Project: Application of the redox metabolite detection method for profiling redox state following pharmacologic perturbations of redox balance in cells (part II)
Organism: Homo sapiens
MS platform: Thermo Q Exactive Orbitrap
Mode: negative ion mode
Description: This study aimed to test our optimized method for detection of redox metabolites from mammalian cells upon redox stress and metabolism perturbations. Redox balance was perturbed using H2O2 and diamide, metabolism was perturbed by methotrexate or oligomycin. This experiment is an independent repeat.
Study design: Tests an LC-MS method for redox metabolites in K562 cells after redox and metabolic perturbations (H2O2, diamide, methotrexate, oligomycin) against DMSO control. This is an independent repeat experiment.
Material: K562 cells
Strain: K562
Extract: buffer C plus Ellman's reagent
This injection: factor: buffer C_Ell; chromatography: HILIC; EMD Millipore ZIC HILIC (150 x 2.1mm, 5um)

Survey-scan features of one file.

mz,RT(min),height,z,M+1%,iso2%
638.028,3.60,1.5e5,-,-,-
152.982,3.64,8.4e5,-,-,-
153.987,3.64,6.6e5,-,-,-
342.097,3.64,4.7e5,-,-,-
169.098,3.64,4.1e5,-,-,-
195.004,3.64,3.2e5,-,-,-
322.981,3.64,3.0e5,-,-,-
80.965,3.64,2.6e5,-,-,-
449.922,3.64,2.5e5,-,-,-
340.963,3.64,2.1e5,-,-,-
136.990,3.64,2.0e5,-,-,-
592.756,3.64,2.0e5,-,-,-
127.972,3.67,9.9e5,-,-,-
187.960,3.67,9.6e5,-,-,-
152.995,3.67,7.6e5,-,-,-
106.736,3.67,6.5e5,-,-,-
141.955,3.67,4.6e5,-,-,-
111.986,3.67,4.4e5,-,-,-
527.864,3.67,4.1e5,-,-,-
293.953,3.67,3.8e5,-,-,-
120.009,3.67,3.8e5,-,-,-
426.703,3.67,3.1e5,3,99,-
308.960,3.67,2.9e5,-,-,-
231.955,3.67,2.9e5,-,-,-
528.858,3.67,2.6e5,-,-,-
98.991,3.67,2.5e5,-,-,-
427.180,3.67,2.2e5,-,-,-
230.962,3.67,1.6e5,-,-,-
276.983,3.67,1.2e5,-,-,-
427.167,3.69,1.9e5,-,-,-
426.977,3.71,9.7e5,-,-,-
92.014,3.71,9.3e5,-,-,-
177.023,3.71,8.8e5,-,-,-
155.963,3.71,8.4e5,-,-,-
290.957,3.71,6.5e5,-,-,-
128.035,3.71,5.9e5,-,-,-
95.014,3.71,5.7e5,-,-,-
109.987,3.71,5.3e5,-,-,-
291.949,3.71,4.9e5,-,-,-
83.991,3.71,3.1e5,-,-,-
138.968,3.74,1.0e6,-,-,-
155.976,3.74,8.0e5,-,-,-
113.960,3.74,6.9e5,-,-,-
333.092,3.74,6.5e5,-,-,-
154.993,3.74,5.0e5,-,-,-
125.997,3.74,4.7e5,-,-,-
366.970,3.74,3.2e5,-,-,-
258.977,3.74,3.1e5,-,-,-
233.155,3.74,1.7e5,-,-,-
618.958,3.74,1.6e5,-,-,-
108.975,3.78,5.3e5,-,-,-
426.985,3.78,4.8e5,-,-,-
169.988,3.78,4.3e5,-,-,-
157.077,3.78,4.3e5,-,-,-
155.988,3.78,4.2e5,-,-,-
84.975,3.78,3.9e5,-,-,-
229.016,3.81,2.8e5,-,-,-
302.967,3.85,8.4e5,-,-,-
108.995,3.85,7.1e5,-,-,-
290.105,3.85,5.9e5,-,-,-
228.996,3.92,9.7e5,-,-,-
262.977,3.96,8.2e5,-,-,-
301.012,3.96,6.9e5,-,-,-
396.039,4.47,5.0e5,-,-,-
258.497,4.65,4.1e5,-,-,-
243.081,4.73,8.3e5,-,-,-
399.961,4.77,7.4e5,-,-,-
395.168,4.77,6.5e5,-,-,-
262.977,4.80,5.8e5,-,-,-
382.965,4.84,6.7e5,-,-,-
178.992,4.84,6.3e5,-,-,-
202.987,4.88,8.4e5,-,-,-
144.067,4.88,7.1e5,-,-,-
258.090,4.88,7.0e5,-,-,-
311.169,4.91,6.2e5,-,-,-
814.922,4.95,9.2e5,-,-,-
606.054,4.95,2.7e5,-,-,-
306.967,4.98,7.4e5,-,-,-
395.171,4.98,4.9e5,-,-,-
257.871,4.98,4.1e5,-,-,-
227.202,4.98,4.1e5,-,-,-
350.965,4.98,3.8e5,-,-,-
594.979,4.98,3.5e5,-,-,-
372.957,4.98,2.7e5,-,-,-
84.331,5.02,4.7e5,-,-,-
112.987,5.02,4.1e5,-,-,-
322.989,5.02,3.5e5,-,-,-
394.878,5.05,4.9e5,-,-,-
395.046,5.05,4.6e5,-,-,-
228.001,5.05,4.2e5,-,-,-
258.024,5.05,3.5e5,-,-,-
178.992,5.05,2.5e5,-,-,-
495.892,5.05,2.0e5,-,-,-
246.018,5.09,9.7e5,-,-,-
180.993,5.09,6.0e5,-,-,-
278.013,5.09,4.6e5,-,-,-
122.001,5.09,3.5e5,-,-,-
199.022,5.09,2.9e5,-,-,-
157.124,5.12,8.6e5,-,-,-
95.014,5.12,5.8e5,-,-,-
834.906,5.12,5.7e5,-,-,-
214.010,5.12,4.6e5,-,-,-
169.098,5.12,3.2e5,-,-,-
261.010,5.12,2.0e5,-,-,-
417.951,5.14,2.3e5,-,-,-
196.041,5.16,6.5e5,-,-,-
200.010,5.16,6.0e5,-,-,-
89.024,5.16,5.4e5,-,-,-
84.333,5.16,5.2e5,-,-,-
230.019,5.16,4.8e5,-,-,-
187.023,5.16,4.5e5,-,-,-
247.011,5.16,4.2e5,-,-,-
227.202,5.16,4.2e5,-,-,-
80.965,5.16,3.8e5,-,-,-
158.998,5.16,3.2e5,-,-,-
395.177,5.16,3.0e5,-,-,-
80.779,5.16,2.4e5,-,-,-
246.024,5.16,1.9e5,-,-,-
258.093,5.16,1.8e5,-,-,-
299.035,5.16,1.6e5,-,-,-
261.990,5.16,1.3e5,-,-,-
103.040,5.20,9.6e5,-,-,-
365.993,5.20,7.3e5,-,-,-
316.040,5.20,3.8e5,-,-,-
91.040,5.20,3.6e5,-,-,-
123.015,5.20,2.9e5,-,-,-
154.981,5.20,2.7e5,-,-,-
87.045,5.20,2.6e5,-,-,-
233.155,5.20,2.3e5,-,-,-
253.218,5.20,1.8e5,-,-,-
274.993,5.20,1.7e5,-,-,-
277.019,5.23,8.7e5,-,-,-
275.029,5.23,3.5e5,-,-,-
781.956,5.23,3.3e5,-,-,-
297.048,5.23,2.5e5,-,-,-
76.970,5.23,2.0e5,-,-,-
297.153,5.23,1.5e5,-,-,-
328.046,5.23,1.5e5,-,-,-
227.998,5.23,1.4e5,-,-,-
264.161,5.23,1.3e5,-,-,-
223.028,5.23,1.2e5,-,-,-
626.954,5.23,1.1e5,-,-,-
689.189,5.23,9.6e4,-,-,-
81.046,5.27,6.2e5,-,-,-
274.998,5.27,4.0e5,-,-,-
762.971,5.27,2.7e5,-,-,-
275.001,5.27,2.4e5,-,-,-
271.035,5.27,1.2e5,-,-,-
337.013,5.27,8.5e4,-,-,-
255.233,5.30,8.6e5,1,20,-
143.108,5.30,7.5e5,-,-,-
130.092,5.30,4.8e5,-,-,-
422.230,5.30,1.3e5,-,-,-
336.328,5.30,1.3e5,-,-,-
239.140,5.30,1.2e5,-,-,-
427.941,5.30,1.0e5,-,-,-
675.174,5.30,7.6e4,-,-,-
384.976,5.34,8.8e5,1,15,-
462.919,5.34,4.6e5,1,25,-
80.780,5.34,2.6e5,-,-,-
118.005,5.34,2.1e5,-,-,-
286.920,5.34,1.9e5,-,-,-
305.971,5.34,1.8e5,-,-,-
556.025,5.34,1.5e5,-,-,-
134.047,5.34,1.4e5,-,-,-
366.003,5.34,1.3e5,-,-,-
278.983,5.34,9.3e4,-,-,-
586.994,5.36,5.4e5,1,35,-
625.952,5.36,3.3e5,-,-,-
311.995,5.36,1.0e5,-,-,-
261.010,5.36,7.8e4,-,-,-
780.953,5.37,8.3e5,-,-,-
802.934,5.37,4.0e5,-,-,-
132.092,5.37,3.9e5,-,-,-
131.084,5.37,3.0e5,-,-,-
748.981,5.37,2.7e5,-,-,-
459.328,5.37,1.4e5,-,-,-
394.755,5.37,1.2e5,-,-,-
380.987,5.37,9.3e4,-,-,-
554.009,5.39,2.8e5,-,-,-
147.030,5.41,5.0e5,-,-,-
425.989,5.41,3.1e5,-,-,-
275.029,5.41,2.6e5,-,-,-
182.010,5.41,2.1e5,-,-,-
782.953,5.41,2.1e5,-,-,-
362.975,5.41,1.8e5,-,-,-
326.188,5.41,1.6e5,-,-,-
238.128,5.41,1.3e5,-,-,-
164.989,5.41,1.3e5,-,-,-
363.024,5.41,8.1e4,-,-,-
278.021,5.41,6.8e4,-,-,-
555.022,5.44,6.5e5,-,-,-
593.978,5.44,2.9e5,-,-,-
424.968,5.44,1.7e5,-,-,-
263.023,5.44,1.7e5,-,-,-
116.035,5.44,1.4e5,-,-,-
161.009,5.44,1.3e5,-,-,-
585.981,5.44,1.2e5,-,-,-
265.058,5.44,8.0e4,-,-,-
250.145,5.44,7.8e4,-,-,-
257.090,5.46,1.8e5,-,-,-
262.989,5.46,7.5e4,-,-,-
553.004,5.48,9.3e5,-,-,-
89.002,5.48,4.7e5,-,-,-
171.139,5.48,3.0e5,-,-,-
245.030,5.48,2.3e5,-,-,-
169.098,5.48,2.1e5,-,-,-
225.034,5.48,1.7e5,-,-,-
295.886,5.48,1.4e5,-,-,-
336.021,5.48,1.4e5,-,-,-
306.967,5.48,8.2e4,-,-,-
226.019,5.48,8.0e4,-,-,-
89.034,5.52,6.4e5,-,-,-
263.041,5.52,2.6e5,-,-,-
89.008,5.52,1.2e5,-,-,-
574.082,5.52,1.2e5,-,-,-
223.028,5.52,1.0e5,-,-,-
277.976,5.52,7.7e4,-,-,-
294.180,5.52,7.2e4,-,-,-
309.102,5.52,6.2e4,-,-,-
339.201,5.55,3.7e5,-,-,-
89.032,5.55,3.6e5,-,-,-
820.576,5.55,3.0e5,-,-,-
89.139,5.55,2.6e5,-,-,-
99.009,5.55,2.0e5,-,-,-
116.929,5.55,1.8e5,-,-,-
112.052,5.55,1.8e5,-,-,-
394.923,5.55,1.8e5,-,-,-
297.048,5.55,1.6e5,-,-,-
134.047,5.55,1.6e5,-,-,-
89.040,5.55,1.5e5,-,-,-
88.909,5.55,1.4e5,-,-,-
352.972,5.55,1.3e5,-,-,-
241.218,5.55,1.2e5,-,-,-
124.994,5.55,1.2e5,-,-,-
269.249,5.55,1.1e5,-,-,-
233.982,5.55,6.7e4,-,-,-
289.030,5.55,6.6e4,-,-,-
87.009,5.59,9.1e5,-,-,-
235.122,5.59,3.5e5,-,-,-
583.016,5.59,2.3e5,-,-,-
598.082,5.59,2.0e5,1,43,5
140.982,5.59,1.8e5,-,-,-
225.034,5.59,1.5e5,-,-,-
319.599,5.59,1.4e5,-,-,-
122.968,5.59,1.4e5,-,-,-
418.943,5.59,1.3e5,-,-,-
129.056,5.59,1.2e5,-,-,-
551.042,5.59,1.2e5,-,-,-
566.110,5.59,1.2e5,-,-,-
250.145,5.59,1.1e5,-,-,-
383.048,5.59,1.0e5,-,-,-
229.011,5.59,9.8e4,-,-,-
261.974,5.59,8.7e4,-,-,-
426.968,5.59,7.1e4,-,-,-
297.244,5.59,6.3e4,-,-,-
294.136,5.59,5.6e4,-,-,-
277.996,5.59,5.6e4,-,-,-
351.012,5.62,2.0e5,1,35,-
217.036,5.62,1.7e5,-,-,-
205.160,5.62,1.5e5,-,-,-
588.093,5.62,8.7e4,-,-,-
226.018,5.62,7.7e4,-,-,-
333.020,5.62,7.1e4,-,-,-
607.058,5.62,6.5e4,-,-,-
460.971,5.62,6.4e4,-,-,-
253.144,5.62,5.8e4,-,-,-
582.019,5.62,5.8e4,-,-,-
89.047,5.66,6.6e5,-,-,-
71.014,5.66,6.5e5,-,-,-
103.040,5.66,2.3e5,-,-,-
115.021,5.66,1.5e5,-,-,-
238.128,5.66,1.3e5,-,-,-
264.161,5.66,1.1e5,-,-,-
235.170,5.66,1.0e5,-,-,-
821.579,5.66,9.6e4,-,-,-
337.013,5.66,9.3e4,-,-,-
378.971,5.66,9.2e4,-,-,-
620.065,5.66,8.0e4,1,20,-
313.165,5.66,7.5e4,-,-,-
277.944,5.66,6.9e4,-,-,-
490.939,5.66,6.9e4,-,-,-
380.988,5.66,6.9e4,-,-,-
472.913,5.66,6.1e4,-,-,-
419.990,5.66,6.1e4,-,-,-
584.978,5.69,4.3e5,-,-,-
834.906,5.69,1.9e5,-,-,-
382.966,5.69,1.3e5,-,-,-
802.933,5.69,1.3e5,-,-,-
115.040,5.69,1.2e5,-,-,-
522.912,5.69,1.2e5,-,-,-
168.082,5.69,1.2e5,-,-,-
428.933,5.69,1.1e5,-,-,-
223.028,5.69,1.1e5,-,-,-
170.997,5.69,1.0e5,-,-,-
239.060,5.69,9.6e4,-,-,-
395.008,5.69,8.8e4,-,-,-
562.906,5.69,7.0e4,-,-,-
274.980,5.69,6.7e4,-,-,-
288.987,5.69,6.4e4,-,-,-
456.940,5.73,3.7e5,-,-,-
130.082,5.73,3.3e5,-,-,-
265.148,5.73,1.1e5,-,-,-
250.145,5.73,8.9e4,-,-,-
242.176,5.73,8.6e4,-,-,-
334.096,5.73,8.2e4,-,-,-
340.204,5.73,7.4e4,-,-,-
697.097,5.73,6.1e4,-,-,-
256.029,5.73,6.0e4,-,-,-
245.039,5.73,5.9e4,-,-,-
223.040,5.73,5.5e4,-,-,-
130.092,5.77,3.5e5,-,-,-
138.002,5.77,1.4e5,-,-,-
342.599,5.77,1.2e5,-,-,-
460.901,5.77,1.0e5,-,-,-
188.940,5.77,9.6e4,-,-,-
628.038,5.77,8.6e4,-,-,-
253.145,5.77,8.4e4,-,-,-
235.040,5.77,8.3e4,-,-,-
379.098,5.77,7.9e4,-,-,-
228.932,5.77,7.4e4,-,-,-
313.164,5.77,6.4e4,-,-,-
261.150,5.77,6.3e4,-,-,-
237.125,5.80,8.4e5,-,-,-
333.092,5.80,3.9e5,-,-,-
247.063,5.80,3.2e5,-,-,-
394.945,5.80,2.8e5,-,-,-
125.047,5.80,2.2e5,-,-,-
294.994,5.80,1.8e5,-,-,-
157.087,5.80,1.3e5,-,-,-
480.073,5.80,1.2e5,-,-,-
343.968,5.80,1.2e5,-,-,-
132.094,5.80,1.1e5,-,-,-
246.067,5.80,9.1e4,-,-,-
148.994,5.80,8.5e4,-,-,-
379.016,5.80,8.3e4,-,-,-
450.924,5.80,7.0e4,-,-,-
254.063,5.80,6.1e4,-,-,-
294.135,5.80,6.0e4,-,-,-
137.105,5.84,9.7e5,-,-,-
421.228,5.84,4.4e5,1,30,-
146.046,5.84,3.0e5,-,-,-
394.987,5.84,2.8e5,-,-,-
221.013,5.84,2.5e5,-,-,-
132.092,5.84,2.5e5,-,-,-
131.085,5.84,2.3e5,-,-,-
418.943,5.84,1.4e5,-,-,-
213.982,5.84,1.3e5,-,-,-
349.059,5.84,1.2e5,-,-,-
91.031,5.84,1.0e5,-,-,-
235.171,5.84,8.3e4,-,-,-
174.077,5.84,7.0e4,-,-,-
289.102,5.84,6.4e4,-,-,-
309.102,5.84,6.3e4,-,-,-
261.062,5.84,6.3e4,-,-,-
289.030,5.84,5.9e4,-,-,-
236.125,5.84,5.7e4,-,-,-
570.026,5.84,5.6e4,-,-,-
227.005,5.84,5.4e4,-,-,-
289.038,5.87,4.5e5,1,12,-
116.072,5.87,3.9e5,-,-,-
99.009,5.87,3.9e5,-,-,-
129.092,5.87,2.0e5,-,-,-
395.000,5.87,1.7e5,-,-,-
239.140,5.87,1.3e5,-,-,-
102.056,5.87,9.1e4,-,-,-
89.042,5.87,9.0e4,-,-,-
208.986,5.87,8.4e4,-,-,-
221.105,5.87,7.7e4,-,-,-
179.989,5.87,7.0e4,-,-,-
171.067,5.87,6.3e4,-,-,-
232.974,5.87,6.0e4,-,-,-
534.026,5.87,6.0e4,-,-,-
292.192,5.87,5.8e4,-,-,-
248.973,5.87,5.8e4,-,-,-
114.020,5.87,5.5e4,-,-,-
288.054,5.87,5.4e4,-,-,-
293.176,5.89,3.7e5,-,-,-
165.077,5.91,5.7e5,-,-,-
199.171,5.91,2.5e5,-,-,-
178.072,5.91,2.4e5,-,-,-
263.095,5.91,1.9e5,-,-,-
89.003,5.91,1.6e5,-,-,-
458.903,5.91,1.5e5,-,-,-
112.988,5.91,1.2e5,-,-,-
288.041,5.91,1.2e5,-,-,-
365.091,5.91,1.2e5,-,-,-
134.047,5.91,1.2e5,-,-,-
185.112,5.91,9.7e4,-,-,-
288.918,5.91,9.2e4,-,-,-
297.883,5.91,8.8e4,-,-,-
89.034,5.91,7.8e4,-,-,-
144.111,5.91,7.6e4,-,-,-
238.109,5.91,7.1e4,-,-,-
226.018,5.91,5.5e4,-,-,-
142.999,5.95,7.1e5,-,-,-
144.030,5.95,1.2e5,-,-,-
105.046,5.95,8.0e4,-,-,-
265.057,5.95,7.3e4,-,-,-
223.029,5.95,6.8e4,-,-,-
